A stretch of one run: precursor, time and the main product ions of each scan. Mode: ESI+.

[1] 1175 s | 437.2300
[46.9260, 133]
[130.0007, 99]
[131.0923, 89]
[207.0863, 110]
[217.1150, 97]
[218.1074, 97]
[223.1390, 125]
[226.9559, 99]
[256.0601, 110]
[283.2818, 199]
[301.2069, 97]
[302.3133, 130]
[315.1631, 97]
[327.2211, 120]
[336.9485, 105]
[339.3642, 128]
[357.3491, 222]
[358.3546, 94]
[368.1306, 105]
[369.2389, 110]
[371.1603, 467]
[372.1677, 268]
[389.1667, 94]
[400.3896, 102]
[404.8265, 112]
[406.2133, 143]
[418.3002, 107]
[434.2852, 97]
[434.3143, 102]
[434.3640, 115]
[435.1318, 92]
[435.2563, 112]
[435.3508, 61]
[437.2330, 1000]

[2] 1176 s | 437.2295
[45.0713, 77]
[99.0545, 65]
[109.0985, 89]
[125.1006, 77]
[213.9184, 65]
[214.1892, 65]
[217.1091, 80]
[226.9557, 92]
[232.7757, 63]
[250.1703, 72]
[282.7687, 65]
[285.1298, 68]
[286.3477, 78]
[300.8373, 75]
[302.2993, 89]
[308.2284, 70]
[309.9991, 100]
[315.3150, 62]
[321.3180, 65]
[339.3201, 73]
[340.3493, 65]
[357.3528, 90]
[358.3627, 73]
[371.1564, 269]
[372.1644, 75]
[391.1676, 65]
[394.2837, 72]
[394.9597, 85]
[397.2890, 67]
[413.4166, 140]
[415.7192, 72]
[421.3528, 137]
[434.3930, 65]
[435.2746, 110]
[435.3891, 58]
[437.2341, 1000]

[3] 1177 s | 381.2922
[131.8866, 65]
[136.1143, 80]
[158.9601, 53]
[161.1382, 66]
[175.0440, 67]
[175.9537, 70]
[195.0951, 53]
[219.2259, 70]
[226.9499, 59]
[227.9573, 63]
[237.8409, 67]
[263.0020, 50]
[264.9131, 55]
[269.8535, 52]
[274.8329, 59]
[295.1547, 76]
[317.2071, 53]
[322.8578, 55]
[343.0113, 59]
[343.1219, 69]
[352.8568, 57]
[379.1607, 62]
[381.2954, 1000]

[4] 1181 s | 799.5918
[147.0025, 89]
[158.9649, 77]
[184.0718, 91]
[192.0180, 94]
[209.1644, 77]
[217.1115, 76]
[226.9491, 107]
[268.0474, 69]
[315.1562, 76]
[345.1920, 77]
[371.1540, 148]
[380.2762, 74]
[381.2994, 113]
[385.1629, 84]
[386.2406, 88]
[390.2262, 91]
[394.8913, 72]
[412.7891, 70]
[430.9072, 117]
[437.2129, 153]
[441.2963, 1000]
[441.3782, 77]
[442.2895, 454]
[443.2011, 101]
[443.3075, 98]
[522.1052, 88]
[569.4191, 76]
[592.9249, 79]
[600.8553, 77]
[605.9008, 72]
[654.4671, 74]
[659.4768, 74]
[701.8598, 74]
[765.0189, 77]
[797.5906, 77]
[797.7991, 89]

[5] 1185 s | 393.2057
[113.0187, 29]
[121.1519, 29]
[143.0887, 27]
[158.9576, 23]
[174.7886, 27]
[203.1809, 22]
[226.9549, 26]
[297.0451, 27]
[348.2507, 22]
[371.4221, 30]
[377.1788, 32]
[390.3101, 34]
[391.2347, 29]
[391.2780, 27]
[391.3180, 37]
[391.4197, 29]
[393.2096, 1000]

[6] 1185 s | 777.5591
[148.1830, 103]
[158.9425, 76]
[217.0974, 78]
[226.9494, 172]
[235.9049, 74]
[261.1266, 123]
[278.2884, 74]
[301.2000, 78]
[312.9850, 93]
[318.9464, 76]
[332.3028, 83]
[338.0162, 83]
[362.2769, 76]
[362.9312, 87]
[371.1643, 94]
[372.1743, 154]
[430.9170, 85]
[437.4100, 83]
[441.3065, 78]
[509.1855, 76]
[509.4101, 127]
[544.2949, 74]
[565.2303, 85]
[573.1793, 87]
[573.3795, 82]
[598.4545, 80]
[629.3877, 78]
[629.5675, 83]
[639.3434, 85]
[643.5173, 82]
[673.3723, 74]
[706.5259, 74]
[707.9339, 82]
[755.5766, 78]
[758.5941, 129]
[777.5660, 1000]

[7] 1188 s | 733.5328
[158.9643, 138]
[200.9523, 102]
[217.9320, 95]
[226.1140, 88]
[226.9523, 271]
[243.1911, 84]
[243.2346, 91]
[261.1245, 88]
[293.2133, 88]
[303.1907, 88]
[329.2382, 97]
[339.2153, 86]
[362.9269, 113]
[389.1487, 124]
[395.1831, 100]
[430.8959, 111]
[446.8869, 95]
[447.9226, 122]
[469.9784, 88]
[474.3794, 91]
[529.4249, 88]
[532.8652, 95]
[568.5119, 91]
[591.5145, 100]
[594.5390, 100]
[599.6310, 88]
[605.4792, 122]
[615.7188, 104]
[660.4073, 111]
[682.3816, 106]
[688.4337, 95]
[702.8653, 91]
[730.0793, 91]
[731.4382, 86]
[731.7145, 95]
[733.5433, 1000]

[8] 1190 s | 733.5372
[90.9761, 71]
[120.9858, 79]
[135.0023, 80]
[159.9609, 95]
[184.9776, 77]
[217.1141, 86]
[226.9508, 305]
[230.9248, 82]
[236.1455, 82]
[243.9457, 80]
[261.1500, 100]
[265.9710, 70]
[284.2610, 79]
[313.2431, 79]
[319.2176, 95]
[321.2942, 79]
[333.1680, 70]
[337.1579, 80]
[362.9340, 116]
[377.2744, 95]
[393.1042, 70]
[430.9097, 114]
[461.9266, 88]
[465.3766, 70]
[498.9230, 75]
[534.2715, 80]
[554.3775, 91]
[566.8926, 132]
[596.3597, 73]
[596.7389, 84]
[664.4587, 73]
[686.9013, 70]
[689.3291, 73]
[723.1255, 91]
[729.4413, 107]
[733.5477, 1000]

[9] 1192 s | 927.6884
[148.9186, 93]
[158.9672, 97]
[183.8694, 71]
[197.9725, 67]
[213.2502, 93]
[226.9524, 224]
[261.1298, 142]
[262.1274, 167]
[294.9487, 76]
[321.8618, 70]
[341.1093, 78]
[362.9321, 165]
[371.1716, 70]
[387.2700, 71]
[406.2428, 70]
[406.9492, 70]
[430.9196, 100]
[437.2950, 70]
[437.3558, 247]
[438.3612, 96]
[439.1263, 67]
[440.3637, 71]
[441.2982, 1000]
[442.2997, 290]
[443.3140, 118]
[483.4056, 70]
[509.3970, 347]
[510.4061, 134]
[513.4269, 77]
[525.3929, 100]
[599.4942, 91]
[653.3571, 78]
[677.7823, 77]
[746.9870, 74]
[856.8469, 80]
[881.6804, 81]

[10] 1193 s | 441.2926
[173.0535, 23]
[197.9717, 19]
[201.1658, 18]
[238.9070, 24]
[256.2606, 20]
[295.9311, 21]
[301.1152, 18]
[302.2889, 20]
[306.9019, 28]
[308.9626, 18]
[315.1465, 26]
[323.1902, 21]
[356.9097, 23]
[357.1579, 19]
[362.9362, 18]
[363.0272, 22]
[371.1634, 172]
[372.1568, 38]
[373.1628, 28]
[376.9699, 17]
[389.1546, 18]
[398.9847, 28]
[399.2352, 19]
[401.2820, 18]
[402.7426, 22]
[421.3669, 52]
[429.8458, 18]
[430.5270, 31]
[438.2407, 40]
[438.2972, 22]
[438.4070, 28]
[439.1515, 18]
[439.2274, 18]
[439.3698, 44]
[439.7564, 19]
[441.2967, 1000]

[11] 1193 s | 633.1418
[58.8957, 83]
[121.0837, 80]
[123.1160, 68]
[133.0708, 93]
[158.9627, 313]
[178.0561, 69]
[226.8918, 62]
[226.9509, 385]
[227.1407, 75]
[250.2804, 72]
[251.1376, 62]
[266.9999, 68]
[287.0082, 65]
[298.9140, 68]
[299.0895, 63]
[362.9252, 461]
[362.9854, 83]
[369.0589, 65]
[379.6760, 78]
[382.1695, 76]
[430.9102, 243]
[433.9118, 69]
[474.1795, 70]
[483.5086, 83]
[495.3709, 75]
[498.9014, 85]
[535.9822, 65]
[561.3140, 65]
[564.2887, 73]
[565.3435, 62]
[591.4100, 62]
[629.5302, 92]
[630.1780, 162]
[631.2936, 65]
[631.4391, 149]
[633.1484, 1000]

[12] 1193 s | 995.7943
[216.9155, 55]
[226.9465, 67]
[284.0419, 48]
[336.9484, 40]
[360.9104, 42]
[362.9155, 51]
[371.1649, 51]
[430.9133, 68]
[441.3030, 66]
[449.3754, 59]
[498.9044, 52]
[506.4403, 40]
[509.1628, 41]
[509.2771, 47]
[509.3950, 1000]
[509.5434, 62]
[510.3356, 54]
[510.3967, 329]
[511.4004, 124]
[566.8990, 59]
[991.6088, 46]
[995.8020, 93]

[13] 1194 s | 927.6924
[151.1218, 59]
[197.9717, 65]
[198.2014, 59]
[217.1002, 59]
[226.9479, 256]
[261.1286, 251]
[262.1368, 74]
[263.8869, 64]
[270.9824, 65]
[294.9437, 67]
[316.9375, 59]
[319.1737, 68]
[326.2387, 60]
[371.1583, 96]
[430.9065, 103]
[437.3494, 73]
[438.3623, 119]
[439.1375, 64]
[441.2959, 1000]
[442.3006, 474]
[443.2986, 150]
[446.9016, 72]
[498.9078, 62]
[507.1303, 59]
[509.3972, 219]
[510.3987, 181]
[511.4002, 59]
[523.3671, 86]
[617.4011, 65]
[657.1296, 59]
[678.0179, 70]
[719.8536, 74]
[851.5846, 67]
[922.9993, 59]
[925.6581, 77]
[925.7648, 63]

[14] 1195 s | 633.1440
[114.1514, 42]
[128.0902, 39]
[145.9360, 48]
[158.9631, 86]
[160.8503, 44]
[173.0744, 41]
[209.2400, 45]
[225.8977, 43]
[226.9490, 130]
[294.9395, 41]
[299.0691, 45]
[310.0868, 40]
[313.1717, 38]
[335.8972, 45]
[338.7375, 50]
[342.0167, 38]
[351.2397, 38]
[361.8565, 39]
[362.9245, 51]
[372.1071, 55]
[411.1746, 40]
[430.9081, 149]
[436.8358, 38]
[466.0710, 40]
[488.6826, 42]
[509.4128, 47]
[543.3156, 41]
[562.1068, 42]
[566.8874, 59]
[574.4572, 52]
[613.0227, 41]
[630.1920, 63]
[631.1874, 58]
[631.4413, 90]
[631.5253, 56]
[633.1486, 1000]

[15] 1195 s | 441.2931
[74.0708, 64]
[158.0855, 62]
[226.9579, 63]
[277.1905, 61]
[306.1703, 46]
[311.2234, 45]
[315.1508, 64]
[339.2652, 62]
[370.1650, 43]
[371.1613, 180]
[372.1628, 37]
[373.1118, 58]
[377.2446, 58]
[421.3652, 43]
[424.1909, 66]
[425.3764, 50]
[432.3711, 51]
[437.3726, 57]
[437.7098, 51]
[438.2453, 92]
[438.3888, 51]
[438.7848, 57]
[439.1643, 43]
[439.2337, 53]
[439.3529, 35]
[439.4013, 51]
[441.2967, 1000]

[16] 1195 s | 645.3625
[90.9758, 56]
[158.9624, 203]
[217.1707, 41]
[235.1901, 50]
[358.1594, 44]
[449.3810, 58]
[450.3799, 83]
[451.3858, 43]
[467.3954, 46]
[468.3813, 64]
[507.1373, 57]
[509.3956, 1000]
[510.3960, 451]
[512.1104, 47]
[513.9421, 42]
[641.5237, 63]
[643.5424, 54]
[645.3683, 130]

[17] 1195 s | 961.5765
[125.9122, 58]
[185.0798, 52]
[192.0876, 65]
[200.9516, 49]
[217.1004, 57]
[226.9487, 91]
[243.9449, 85]
[279.2355, 48]
[294.9392, 83]
[343.1439, 54]
[352.8867, 82]
[374.8747, 59]
[387.0297, 56]
[408.2055, 61]
[430.9332, 49]
[463.3851, 72]
[466.3074, 48]
[469.9376, 55]
[470.3347, 61]
[471.3237, 73]
[472.9022, 53]
[475.3247, 53]
[477.3516, 67]
[478.4009, 75]
[479.3499, 87]
[481.3836, 101]
[503.1181, 50]
[509.3942, 93]
[510.4035, 71]
[556.1158, 52]
[681.3328, 86]
[683.3644, 144]
[747.1802, 55]
[770.8541, 61]
[828.5452, 50]
[961.5837, 1000]

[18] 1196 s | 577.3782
[409.3938, 42]
[449.3705, 57]
[509.3951, 1000]
[510.3972, 337]
[511.3989, 89]
[577.3795, 276]

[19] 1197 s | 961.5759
[106.9513, 69]
[135.0065, 84]
[174.9360, 69]
[205.7822, 75]
[226.9517, 281]
[243.9613, 73]
[256.8984, 67]
[296.9833, 78]
[299.0483, 73]
[301.1861, 72]
[362.9202, 137]
[363.1297, 66]
[447.8888, 76]
[455.2929, 111]
[472.3439, 90]
[472.9670, 69]
[476.3927, 78]
[477.3798, 156]
[478.4062, 125]
[479.1121, 96]
[481.3726, 140]
[483.1413, 72]
[498.9055, 119]
[509.3970, 396]
[525.3565, 88]
[583.2488, 75]
[634.8671, 75]
[650.3108, 76]
[681.3385, 119]
[683.3655, 145]
[684.3699, 84]
[799.5280, 76]
[835.1811, 73]
[923.2537, 88]
[959.1501, 76]
[961.5893, 1000]

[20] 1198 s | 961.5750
[226.9515, 131]
[255.1305, 52]
[259.8830, 53]
[265.9762, 53]
[337.9095, 53]
[362.9257, 69]
[404.9099, 104]
[435.7001, 61]
[459.3954, 57]
[470.2605, 53]
[470.3407, 94]
[471.2932, 64]
[471.3432, 56]
[473.3781, 64]
[477.3879, 85]
[478.3820, 91]
[479.3430, 105]
[481.3727, 94]
[481.4184, 53]
[495.3305, 54]
[509.3953, 140]
[510.3918, 112]
[511.4104, 53]
[533.8687, 52]
[537.9556, 70]
[545.4998, 57]
[559.3676, 52]
[654.5396, 57]
[681.3280, 134]
[681.4135, 54]
[682.3425, 109]
[683.3611, 145]
[684.3574, 58]
[840.8396, 56]
[959.6438, 58]
[961.5831, 1000]

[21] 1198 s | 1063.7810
[226.9499, 62]
[362.9271, 77]
[430.9168, 43]
[509.3921, 1000]
[510.3970, 290]
[511.3960, 96]
[577.3816, 714]
[577.4626, 45]
[578.3829, 274]
[578.4486, 49]
[579.3846, 124]
[1063.7833, 84]

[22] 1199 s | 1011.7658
[510.3998, 46]
[525.3668, 1000]
[526.3715, 420]
[527.3712, 162]
[528.3711, 53]

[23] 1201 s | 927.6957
[226.9476, 45]
[441.2959, 1000]
[442.2961, 284]
[443.2985, 50]
[509.3922, 112]
[510.3983, 70]
[925.6367, 50]

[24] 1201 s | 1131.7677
[158.9631, 234]
[226.9490, 48]
[509.3956, 1000]
[510.3996, 554]
[511.3874, 153]
[525.3741, 43]
[645.3687, 470]
[646.3754, 250]
[647.3762, 96]
[647.4672, 43]
[648.3889, 42]
[996.8106, 58]

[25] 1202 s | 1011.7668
[525.3680, 1000]
[526.3726, 394]
[527.3680, 106]
[528.3715, 42]

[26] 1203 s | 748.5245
[109.0755, 58]
[144.1069, 56]
[197.9743, 48]
[203.0558, 41]
[221.1067, 52]
[226.9498, 65]
[227.9541, 50]
[252.8720, 44]
[257.9326, 50]
[259.0869, 47]
[262.1661, 63]
[263.0854, 40]
[263.2339, 41]
[264.0907, 45]
[265.1768, 54]
[265.9554, 115]
[267.1265, 41]
[318.2366, 49]
[325.1608, 54]
[343.1249, 55]
[393.2032, 88]
[397.1854, 45]
[403.2056, 67]
[509.3947, 122]
[568.4753, 53]
[587.5049, 49]
[709.4322, 50]
[709.9412, 52]
[710.3885, 41]
[727.6570, 44]
[732.5757, 65]
[737.1208, 41]
[745.4825, 77]
[746.5775, 49]
[746.9614, 44]
[748.5281, 1000]

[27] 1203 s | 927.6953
[261.1256, 44]
[441.2948, 1000]
[442.2966, 222]
[443.2965, 42]
[509.3921, 147]
[510.3992, 50]

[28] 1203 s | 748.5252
[144.1022, 36]
[213.0022, 33]
[221.9749, 33]
[226.9563, 30]
[237.0739, 40]
[238.0893, 43]
[265.1397, 31]
[265.1914, 29]
[265.9597, 49]
[267.1169, 31]
[269.9578, 34]
[278.1388, 34]
[293.1607, 33]
[310.0620, 45]
[318.2569, 33]
[343.1952, 36]
[391.2895, 30]
[394.9041, 36]
[475.3937, 32]
[477.8792, 29]
[479.2987, 31]
[496.3376, 34]
[506.2924, 29]
[509.3866, 64]
[513.4788, 29]
[568.4615, 30]
[568.4948, 33]
[569.4490, 31]
[587.4764, 29]
[675.2324, 32]
[677.4314, 30]
[682.1649, 43]
[741.5321, 50]
[745.4124, 36]
[745.4981, 33]
[748.5332, 1000]

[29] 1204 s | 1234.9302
[226.9497, 61]
[265.9577, 41]
[509.3954, 55]
[510.3957, 48]
[748.5293, 1000]
[749.5324, 446]
[750.5287, 138]

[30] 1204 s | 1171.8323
[197.9709, 56]
[420.8969, 42]
[509.3830, 147]
[510.4052, 76]
[525.3738, 50]
[604.9277, 41]
[665.4552, 61]
[665.5800, 43]
[683.4890, 45]
[684.3668, 46]
[684.4070, 60]
[685.4337, 1000]
[686.4360, 539]
[687.4345, 150]
[1171.8390, 118]

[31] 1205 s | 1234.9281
[748.5315, 1000]
[749.5349, 498]
[750.5339, 187]
[751.5318, 45]

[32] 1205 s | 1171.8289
[226.9467, 42]
[509.3875, 118]
[663.4516, 92]
[664.4495, 81]
[685.4368, 1000]
[686.4370, 421]
[687.4372, 90]
[748.5484, 44]
[1171.8324, 62]

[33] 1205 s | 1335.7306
[131.1197, 52]
[158.9621, 94]
[169.1641, 44]
[179.0802, 48]
[184.8607, 47]
[214.8686, 54]
[226.9506, 1000]
[227.9536, 61]
[357.1583, 51]
[362.8645, 48]
[362.9237, 675]
[369.1396, 59]
[393.1348, 46]
[441.2984, 54]
[498.9121, 68]
[509.3903, 75]
[510.3932, 66]
[525.3742, 46]
[607.9185, 46]
[702.8624, 81]
[844.5646, 54]
[846.4241, 45]
[847.6870, 46]
[848.2839, 48]
[849.3269, 315]
[850.3340, 218]
[851.5043, 46]
[852.3721, 47]
[855.5563, 71]
[861.5466, 48]
[861.8212, 47]
[872.8410, 46]
[995.8044, 59]
[996.7886, 60]
[1013.1924, 46]
[1092.6226, 45]

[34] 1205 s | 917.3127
[121.8957, 73]
[158.9652, 282]
[159.9781, 62]
[167.8180, 62]
[186.9367, 66]
[226.9495, 1000]
[227.9546, 85]
[259.1718, 66]
[261.1312, 63]
[277.1807, 81]
[323.8707, 59]
[330.0103, 66]
[348.3438, 62]
[362.9245, 292]
[427.1972, 58]
[427.3246, 63]
[430.9139, 621]
[431.2888, 58]
[431.9138, 90]
[432.2982, 78]
[432.3796, 59]
[432.9013, 69]
[433.3030, 63]
[433.3610, 95]
[435.2192, 60]
[435.3714, 65]
[437.3237, 67]
[440.1536, 90]
[499.4153, 71]
[506.4946, 60]
[509.3926, 91]
[510.4087, 93]
[599.4924, 63]
[712.9636, 60]
[750.4158, 63]
[913.5432, 95]

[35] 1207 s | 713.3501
[113.9602, 45]
[131.0856, 53]
[158.9616, 237]
[159.9606, 45]
[161.0196, 59]
[178.1627, 44]
[225.0711, 48]
[225.1082, 52]
[225.1955, 47]
[226.0745, 44]
[226.1523, 55]
[226.9503, 1000]
[227.9589, 93]
[229.2277, 48]
[239.1167, 55]
[277.1809, 41]
[280.2545, 43]
[349.1953, 48]
[457.3812, 43]
[469.3128, 49]
[509.3931, 166]
[509.5186, 41]
[510.4109, 78]
[646.1564, 40]
[709.0951, 40]
[711.2167, 41]
[711.4343, 40]

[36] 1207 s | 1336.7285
[129.0676, 59]
[147.1167, 58]
[149.0981, 76]
[158.9628, 133]
[165.9848, 61]
[188.9806, 50]
[197.0658, 94]
[199.7741, 86]
[226.9505, 1000]
[227.9551, 215]
[294.9341, 79]
[362.9231, 915]
[363.9254, 49]
[364.9283, 53]
[371.1659, 73]
[411.3971, 56]
[430.9124, 249]
[430.9533, 67]
[471.0909, 50]
[509.3953, 128]
[510.4344, 106]
[512.9433, 60]
[635.1841, 58]
[669.4640, 50]
[702.8526, 71]
[702.9234, 54]
[748.5398, 80]
[849.3323, 396]
[850.3339, 250]
[850.5991, 59]
[851.3403, 92]
[851.4468, 54]
[854.9932, 50]
[856.5750, 53]
[995.7914, 82]
[996.8024, 59]

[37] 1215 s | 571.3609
[95.0816, 106]
[109.0997, 139]
[135.1162, 141]
[138.1347, 108]
[149.1311, 181]
[163.1425, 114]
[176.1567, 104]
[177.1613, 130]
[179.1864, 92]
[203.1777, 104]
[231.2111, 172]
[240.2901, 103]
[245.2207, 146]
[409.3845, 170]
[410.3785, 145]
[422.1020, 112]
[431.3322, 93]
[470.2431, 92]
[480.8639, 123]
[484.1779, 92]
[509.3950, 1000]
[510.3986, 527]
[511.4028, 253]
[525.3611, 156]
[526.1569, 106]
[528.3231, 108]
[529.3759, 130]
[540.3402, 103]
[543.3779, 185]
[544.3775, 104]
[551.2020, 93]
[561.3885, 110]
[565.2861, 115]
[567.1995, 103]
[569.2888, 106]
[571.3586, 233]

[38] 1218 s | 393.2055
[95.0840, 64]
[97.1015, 53]
[133.9980, 47]
[150.9337, 59]
[185.8743, 55]
[187.1545, 68]
[200.9206, 56]
[236.8752, 53]
[236.9089, 49]
[242.9049, 56]
[245.0438, 50]
[250.1769, 60]
[267.0459, 58]
[271.2286, 53]
[274.9618, 47]
[275.9429, 65]
[278.0729, 49]
[279.0529, 53]
[279.9047, 49]
[294.8438, 53]
[295.1104, 55]
[299.0625, 50]
[305.0190, 50]
[309.0051, 55]
[311.1711, 53]
[319.9859, 55]
[330.0828, 60]
[336.1420, 51]
[338.3607, 65]
[344.9384, 65]
[352.1994, 69]
[362.9254, 53]
[374.7556, 64]
[375.9857, 53]
[390.2397, 79]
[393.2089, 1000]

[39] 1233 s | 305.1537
[81.8791, 88]
[84.8741, 71]
[88.0050, 84]
[98.9754, 78]
[109.0595, 103]
[179.8726, 71]
[190.8720, 112]
[197.8912, 73]
[198.8976, 88]
[208.9212, 79]
[209.8687, 73]
[224.9212, 71]
[233.1532, 74]
[237.8937, 71]
[238.1640, 86]
[238.9171, 84]
[245.9111, 71]
[247.8908, 74]
[253.8860, 93]
[256.8864, 83]
[260.2469, 71]
[261.2561, 71]
[262.8568, 86]
[263.9121, 140]
[276.0360, 73]
[277.9275, 78]
[280.8628, 145]
[281.8723, 120]
[283.9121, 83]
[288.9480, 73]
[292.8859, 78]
[298.8703, 81]
[299.8862, 74]
[301.8921, 83]
[303.3775, 93]
[305.1568, 1000]

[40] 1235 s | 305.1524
[92.8593, 56]
[161.1434, 48]
[162.9628, 59]
[166.9221, 51]
[172.8549, 57]
[173.8533, 51]
[176.9241, 51]
[189.0463, 54]
[190.8760, 49]
[197.8909, 52]
[201.0364, 52]
[208.8765, 109]
[209.0474, 54]
[221.9724, 54]
[227.8668, 57]
[229.8398, 65]
[232.0903, 52]
[234.8761, 56]
[237.8688, 50]
[244.8414, 61]
[245.8982, 50]
[257.8535, 53]
[261.9091, 61]
[261.9349, 100]
[262.8570, 66]
[263.8999, 89]
[263.9715, 49]
[272.0291, 60]
[276.3366, 57]
[280.8652, 225]
[281.8629, 120]
[281.9130, 73]
[290.8792, 60]
[298.8733, 53]
[299.8754, 52]
[305.1562, 1000]

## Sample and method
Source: Peltigera hymenina (lichen)
Instrument: maXis
Preparation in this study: Lichen surface scraped with a needle, extracted with organic solvent (50:50 acetonitrile/water), analysed by UHPLC on a C18 column with Maxis Q-TOF, positive ESI, data-dependent MS/MS.
Material: lichen surface scrape
Method: UHPLC C18, Maxis Q-TOF, positive ESI
Extract: 50:50 acetonitrile/water
Dataset: Peltigera sp Lichen Average Surface Scrape
